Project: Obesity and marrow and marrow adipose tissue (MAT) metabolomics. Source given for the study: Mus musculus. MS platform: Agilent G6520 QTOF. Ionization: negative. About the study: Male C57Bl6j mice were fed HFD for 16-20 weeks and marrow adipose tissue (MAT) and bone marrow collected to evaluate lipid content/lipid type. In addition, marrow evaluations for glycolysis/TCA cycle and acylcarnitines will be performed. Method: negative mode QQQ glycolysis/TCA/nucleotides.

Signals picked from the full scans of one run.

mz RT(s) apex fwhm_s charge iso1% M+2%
456.833 1777 2.8e2 11 - - -
270.902 1778 6.7e2 6 - - -
473.261 1778 4.3e2 13 - - -
529.295 1779 5.3e2 11 - - -
249.112 1779 4.5e2 15 - - -
440.872 1779 4.0e2 13 - - -
293.891 1780 7.6e2 68 - - -
330.973 1780 6.6e2 9 - - -
274.052 1780 6.2e2 46 - - -
155.946 1780 4.3e2 11 - - -
635.361 1780 3.5e2 9 - - -
501.266 1781 8.1e2 22 - - -
335.899 1781 6.2e2 12 - - -
259.924 1781 4.3e2 8 - - -
297.155 1781 4.0e2 21 - - -
341.031 1781 3.7e2 17 - - -
325.184 1782 7.8e2 17 - - -
503.273 1782 7.4e2 7 - - -
419.212 1782 3.8e2 7 - - -
130.992 1783 4.7e2 40 - - -
490.802 1783 3.1e2 9 - - -
444.238 1784 5.7e2 16 - - -
330.980 1784 5.6e2 8 - - -
458.222 1784 3.4e2 6 - - -
371.867 1786 7.0e2 11 - - -
339.034 1786 6.6e2 44 - - -
367.888 1786 3.1e2 6 - - -
136.933 1786 3.0e2 7 - - -
265.148 1787 5.5e2 41 - - -
502.258 1787 3.6e2 15 - - -
293.180 1788 4.0e2 12 - - -
503.276 1789 9.0e2 70 - - -
257.930 1789 5.5e2 15 - - -
445.240 1789 3.4e2 19 - - -
397.860 1790 4.8e2 9 - - -
311.169 1791 1.0e3 73 - - -
294.887 1791 6.3e2 11 - - -
338.898 1791 3.7e2 4 - - -
407.281 1791 3.7e2 18 - - -
473.272 1791 3.5e2 5 - - -
490.284 1791 3.4e2 17 - - -
269.245 1792 4.6e2 17 - - -
517.279 1792 3.6e2 5 - - -
329.092 1792 3.5e2 15 - - -
472.248 1793 5.6e2 56 - - -
290.910 1793 5.3e2 11 - - -
174.830 1793 4.1e2 7 - - -
180.990 1794 4.1e2 16 - - -
330.916 1795 6.5e2 10 - - -
327.019 1795 5.9e2 6 - - -
486.252 1795 4.5e2 18 - - -
367.883 1795 3.0e2 11 - - -
345.092 1796 5.0e2 6 - - -
635.356 1796 4.5e2 33 - - -
371.866 1796 4.0e2 10 - - -
233.062 1796 3.3e2 7 - - -
274.053 1797 5.5e2 14 - - -
474.842 1798 5.8e2 70 - - -
280.984 1798 4.2e2 47 - - -
261.056 1798 4.0e2 9 - - -
505.283 1798 3.0e2 9 - - -
253.220 1799 5.5e2 17 - - -
339.030 1800 5.7e2 8 - - -
402.995 1800 4.8e2 27 - - -
440.876 1800 4.1e2 6 - - -
170.832 1801 1.1e3 25 - - -
257.930 1801 6.3e2 18 - - -
348.874 1801 5.3e2 28 - - -
515.283 1801 5.1e2 25 - - -
297.152 1801 4.9e2 20 - - -
241.213 1802 5.6e2 5 - - -
513.298 1802 4.9e2 19 - - -
444.242 1804 6.7e2 21 - - -
265.148 1804 4.8e2 5 - - -
501.264 1805 7.3e2 39 - - -
462.264 1805 4.2e2 11 - - -
442.867 1806 5.1e2 33 - - -
171.101 1806 4.3e2 7 - - -
330.978 1806 3.7e2 10 - - -
279.234 1807 6.7e2 6 - - -
241.217 1807 4.9e2 74 - - -
297.155 1807 4.2e2 11 - - -
330.921 1808 6.2e2 17 - - -
345.088 1808 5.7e2 33 - - -
209.931 1809 6.1e2 7 - - -
230.984 1809 4.0e2 11 - - -
488.279 1810 7.9e2 44 - - -
272.883 1810 4.8e2 11 - - -
371.870 1810 3.7e2 8 - - -
529.294 1811 5.9e2 24 - - -
191.017 1811 3.5e2 7 - - -
164.836 1812 1.1e3 10 - - -
293.891 1812 7.5e2 29 - - -
259.925 1812 4.1e2 11 - - -
486.244 1812 3.5e2 8 - - -
314.908 1813 4.4e2 9 - - -
325.183 1814 8.2e2 16 - - -
168.835 1814 6.5e2 11 - - -
174.831 1814 6.3e2 4 - - -
327.014 1814 5.0e2 11 - - -
290.908 1815 5.9e2 28 - - -
265.148 1815 5.2e2 11 - - -
463.266 1816 6.1e2 35 - - -
116.071 1816 4.7e2 9 - - -
279.232 1817 7.4e2 12 - - -
209.936 1817 4.3e2 8 - - -
227.203 1818 6.8e2 38 - - -
270.898 1818 6.5e2 21 - - -
352.861 1818 5.3e2 8 - - -
486.253 1818 4.1e2 9 - - -
433.295 1819 6.1e2 16 - - -
421.222 1821 6.3e2 11 - - -
335.904 1822 5.2e2 14 - - -
372.864 1822 3.7e2 5 - - -
294.890 1824 6.1e2 17 - - -
339.031 1825 6.7e2 16 - - -
365.891 1825 6.3e2 31 - - -
367.882 1825 2.8e2 9 - - -
194.906 1826 7.5e2 76 - - -
515.287 1826 5.5e2 28 - - -
176.047 1826 4.5e2 12 - - -
338.896 1826 3.5e2 9 - - -
198.954 1828 5.3e2 54 - - -
502.262 1828 3.5e2 6 - - -
488.281 1829 6.9e2 24 - - -
172.834 1829 6.5e2 5 - - -
433.295 1829 4.8e2 18 - - -
253.218 1830 6.7e2 16 - - -
517.276 1830 4.7e2 24 - - -
327.016 1831 5.6e2 8 - - -
259.920 1831 4.5e2 12 - - -
444.238 1831 3.9e2 12 - - -
209.933 1833 6.2e2 36 - - -
348.871 1833 5.1e2 22 - - -
502.256 1833 4.5e2 9 - - -
297.153 1833 4.4e2 10 - - -
130.994 1833 3.7e2 10 - - -
249.975 1834 8.7e2 74 - - -
513.294 1834 5.1e2 11 - - -
345.083 1834 4.5e2 10 - - -
198.956 1834 3.7e2 7 - - -
456.832 1834 2.8e2 7 - - -
352.858 1835 8.2e2 92 - - -
337.898 1835 6.5e2 35 - - -
325.183 1835 6.1e2 29 - - -
168.989 1836 5.4e2 28 - - -
470.253 1838 5.5e2 52 - - -
462.267 1838 5.4e2 40 - - -
261.054 1838 3.7e2 6 - - -
329.097 1838 2.8e2 8 - - -
116.071 1839 4.4e2 12 - - -
534.807 1839 4.1e2 10 - - -
460.232 1840 3.0e2 8 - - -
164.834 1841 6.5e2 7 - - -
136.892 1841 2.8e2 7 - - -
501.260 1842 3.9e2 7 - - -
270.898 1843 5.5e2 20 - - -
313.907 1843 4.2e2 26 - - -
372.869 1843 3.8e2 4 - - -
489.277 1844 8.6e2 46 - - -
290.907 1844 5.0e2 14 - - -
332.918 1844 3.2e2 6 - - -
327.015 1846 6.3e2 29 - - -
249.109 1846 5.1e2 13 - - -
253.216 1847 5.2e2 60 - - -
279.233 1848 7.6e2 76 - - -
289.911 1848 6.3e2 15 - - -
257.928 1848 6.1e2 30 - - -
270.901 1848 4.9e2 9 - - -
294.889 1848 4.4e2 28 - - -
463.259 1848 3.8e2 6 - - -
330.918 1849 6.0e2 23 - - -
444.242 1849 4.9e2 27 - - -
330.922 1850 5.4e2 10 - - -
168.990 1850 4.3e2 6 - - -
265.149 1850 3.8e2 19 - - -
396.865 1851 1.1e3 86 - - -
346.873 1851 7.0e2 11 - - -
174.955 1851 6.0e2 78 - - -
130.991 1851 5.0e2 17 - - -
513.290 1851 3.9e2 30 - - -
290.903 1852 6.9e2 19 - - -
199.804 1852 5.1e2 54 - - -
325.187 1852 5.0e2 10 - - -
348.876 1852 4.1e2 17 - - -
371.865 1852 3.6e2 12 - - -
289.906 1853 5.8e2 16 - - -
274.049 1853 4.1e2 11 - - -
314.911 1853 3.2e2 13 - - -
473.267 1854 3.2e2 11 - - -
397.862 1856 3.1e2 9 - - -
470.255 1857 4.2e2 22 - - -
311.173 1858 7.0e2 10 - - -
293.888 1858 6.1e2 25 - - -
227.202 1858 4.4e2 28 - - -
171.137 1858 3.0e2 8 - - -
176.045 1859 5.2e2 25 - - -
515.277 1859 4.8e2 19 - - -
338.895 1859 4.1e2 24 - - -
274.053 1861 5.1e2 6 - - -
265.148 1861 3.7e2 19 - - -
472.247 1861 3.7e2 8 - - -
501.265 1862 7.9e2 20 - - -
272.884 1862 6.6e2 36 - - -
335.905 1862 4.1e2 19 - - -
517.277 1863 3.5e2 37 - - -
325.183 1865 7.6e2 30 - - -
442.869 1865 3.4e2 14 - - -
309.101 1865 3.4e2 7 - - -
330.919 1867 6.2e2 23 - - -
463.264 1867 4.3e2 34 - - -
313.906 1867 3.1e2 6 - - -
529.286 1868 4.1e2 27 - - -
198.955 1869 5.9e2 11 - - -
380.978 1869 4.5e2 39 - - -
412.826 1872 3.1e2 11 - - -
352.860 1874 6.2e2 24 - - -
462.266 1874 3.6e2 9 - - -
489.280 1875 8.1e2 32 - - -
444.241 1875 5.0e2 19 - - -
176.043 1876 3.2e2 6 - - -
503.281 1877 5.5e2 5 - - -
270.901 1877 4.0e2 10 - - -
472.250 1877 3.2e2 11 - - -
337.902 1878 6.3e2 15 - - -
195.812 1878 5.5e2 12 - - -
257.927 1879 5.3e2 51 - - -
168.988 1879 5.1e2 46 - - -
261.056 1879 3.2e2 9 - - -
194.906 1880 6.4e2 17 - - -
130.992 1880 4.7e2 19 - - -
486.250 1881 4.6e2 49 - - -
293.892 1881 4.4e2 15 - - -
365.890 1884 6.0e2 35 - - -
339.032 1884 5.8e2 40 - - -
346.877 1885 7.1e2 37 - - -
335.904 1885 4.7e2 6 - - -
249.973 1886 1.1e3 17 - - -
176.045 1886 6.7e2 11 - - -
241.218 1887 3.7e2 23 - - -
513.298 1887 3.5e2 16 - - -
442.867 1888 4.2e2 19 - - -
529.293 1888 3.9e2 6 - - -
314.905 1889 6.7e2 17 - - -
412.823 1889 4.1e2 7 - - -
289.909 1890 6.0e2 65 - - -
335.902 1890 4.6e2 7 - - -
380.982 1890 4.0e2 8 - - -
136.890 1891 6.3e2 33 - - -
352.858 1891 6.2e2 26 - - -
294.890 1891 4.1e2 40 - - -
529.281 1895 3.8e2 6 - - -
269.249 1895 3.1e2 8 - - -
253.215 1896 3.9e2 7 - - -
503.275 1899 5.4e2 10 - - -
134.894 1900 1.0e3 94 - - -
119.034 1901 6.2e2 25 - - -
337.899 1902 4.8e2 29 - - -
529.291 1902 4.5e2 15 - - -
412.824 1902 3.4e2 23 - - -
474.842 1903 4.3e2 27 - - -
197.808 1904 7.9e2 40 - - -
249.977 1905 9.0e2 17 - - -
176.045 1905 7.7e2 17 - - -
198.954 1905 6.2e2 35 - - -
272.886 1905 6.1e2 9 - - -
265.145 1905 3.0e2 8 - - -
388.133 1906 3.2e2 8 - - -
270.899 1907 4.7e2 29 - - -
199.803 1907 4.5e2 8 - - -
325.185 1908 5.8e2 31 - - -
330.921 1909 6.5e2 22 - - -
470.255 1909 5.9e2 14 - - -
442.866 1909 3.3e2 19 - - -
504.288 1909 2.8e2 7 - - -
421.222 1910 7.6e2 7 - - -
116.071 1910 6.9e2 38 - - -
311.172 1910 5.8e2 5 - - -
261.056 1911 5.0e2 10 - - -
194.905 1912 7.3e2 46 - - -
348.873 1912 4.0e2 9 - - -
253.220 1912 3.6e2 4 - - -
421.230 1913 6.0e2 17 - - -
488.279 1914 6.5e2 27 - - -
365.889 1914 5.0e2 69 - - -
346.877 1916 7.6e2 23 - - -
463.269 1916 5.3e2 18 - - -
470.259 1916 5.2e2 12 - - -
444.239 1917 3.8e2 10 - - -
330.974 1917 3.8e2 8 - - -
380.977 1917 3.4e2 7 - - -
293.889 1918 5.3e2 20 - - -
486.248 1918 4.1e2 14 - - -
279.234 1919 6.7e2 46 - - -
173.957 1919 4.9e2 17 - - -
290.906 1919 4.4e2 45 - - -
176.047 1919 4.0e2 6 - - -
311.904 1920 8.6e2 39 - - -
209.934 1920 6.6e2 38 - - -
270.900 1920 5.1e2 20 - - -
348.872 1920 4.8e2 6 - - -
294.889 1920 4.5e2 11 - - -
282.255 1922 3.8e2 11 - - -
501.259 1922 3.6e2 6 - - -
197.805 1923 7.7e2 4 - - -
227.202 1923 5.7e2 33 - - -
257.930 1924 5.8e2 13 - - -
227.199 1924 4.1e2 14 - - -
474.841 1924 4.0e2 15 - - -
329.092 1925 3.0e2 6 - - -
461.270 1926 8.7e2 40 - - -
346.874 1926 7.5e2 8 - - -
421.225 1926 6.6e2 59 - - -
327.019 1926 6.4e2 7 - - -
489.280 1926 6.2e2 12 - - -
352.857 1926 4.5e2 14 - - -
350.864 1926 4.1e2 11 - - -
330.923 1927 5.1e2 12 - - -
174.955 1927 4.3e2 13 - - -
253.019 1927 2.8e2 12 - - -
293.894 1929 5.0e2 10 - - -
503.273 1930 5.8e2 77 - - -
330.980 1930 4.8e2 8 - - -
261.059 1930 3.4e2 5 - - -
444.241 1930 3.4e2 12 - - -
268.903 1931 8.7e2 5 - - -
119.034 1931 4.9e2 11 - - -
241.218 1932 6.7e2 16 - - -
327.016 1932 6.1e2 12 - - -
253.217 1933 5.2e2 39 - - -
289.907 1934 6.0e2 13 - - -
272.885 1936 7.4e2 27 - - -
290.906 1936 3.4e2 6 - - -
513.298 1936 3.2e2 6 - - -
345.088 1937 4.6e2 9 - - -
198.953 1937 4.0e2 9 - - -
341.029 1937 3.4e2 10 - - -
199.804 1938 5.3e2 20 - - -
248.041 1940 4.4e2 11 - - -
136.891 1941 3.7e2 13 - - -
412.826 1941 3.5e2 16 - - -
272.883 1942 7.3e2 16 - - -
311.169 1942 6.8e2 35 - - -
442.864 1942 4.5e2 9 - - -
289.908 1943 5.0e2 7 - - -
209.933 1944 5.2e2 15 - - -
269.248 1945 3.3e2 10 - - -
249.113 1946 7.7e2 45 - - -
474.841 1946 4.3e2 7 - - -
294.888 1947 6.2e2 16 - - -
270.899 1947 4.9e2 26 - - -
268.900 1948 7.2e2 15 - - -
257.930 1948 5.1e2 18 - - -
180.989 1948 3.0e2 7 - - -
176.046 1949 6.5e2 16 - - -
274.053 1950 4.7e2 29 - - -
380.977 1950 3.6e2 21 - - -
501.274 1951 4.9e2 15 - - -
442.866 1951 4.1e2 9 - - -
489.277 1952 9.3e2 11 - - -
330.920 1952 8.7e2 16 - - -
164.837 1952 7.2e2 5 - - -
261.057 1952 5.4e2 7 - - -
463.264 1952 4.6e2 13 - - -
335.902 1952 2.9e2 7 - - -
311.906 1953 5.8e2 15 - - -
173.957 1953 5.7e2 26 - - -
130.991 1953 3.4e2 12 - - -
372.867 1954 3.0e2 16 - - -
284.269 1955 8.4e2 7 - - -
174.955 1955 4.8e2 18 - - -
486.261 1955 3.5e2 7 - - -
365.891 1956 4.4e2 7 - - -
412.820 1956 4.0e2 4 - - -
164.834 1957 6.5e2 8 - - -
171.138 1958 4.7e2 12 - - -
472.245 1958 4.3e2 14 - - -
352.859 1959 5.6e2 11 - - -
293.891 1959 5.2e2 13 - - -
474.843 1959 3.6e2 8 - - -
290.906 1960 5.8e2 20 - - -
293.181 1960 3.3e2 6 - - -
529.286 1961 4.3e2 11 - - -
488.277 1962 5.1e2 15 - - -
297.153 1963 5.1e2 5 - - -
380.971 1963 4.4e2 9 - - -
463.264 1963 4.1e2 9 - - -
348.877 1963 4.1e2 7 - - -
370.866 1964 7.2e2 9 - - -
365.891 1964 5.1e2 9 - - -
171.135 1964 4.3e2 9 - - -
248.042 1964 4.3e2 8 - - -
280.982 1964 3.1e2 12 - - -
209.933 1965 4.6e2 13 - - -
294.889 1965 4.2e2 47 - - -
198.953 1966 4.9e2 35 - - -
119.033 1967 6.9e2 18 - - -
289.907 1967 5.5e2 19 - - -
474.849 1967 3.8e2 15 - - -
350.860 1968 5.1e2 6 - - -
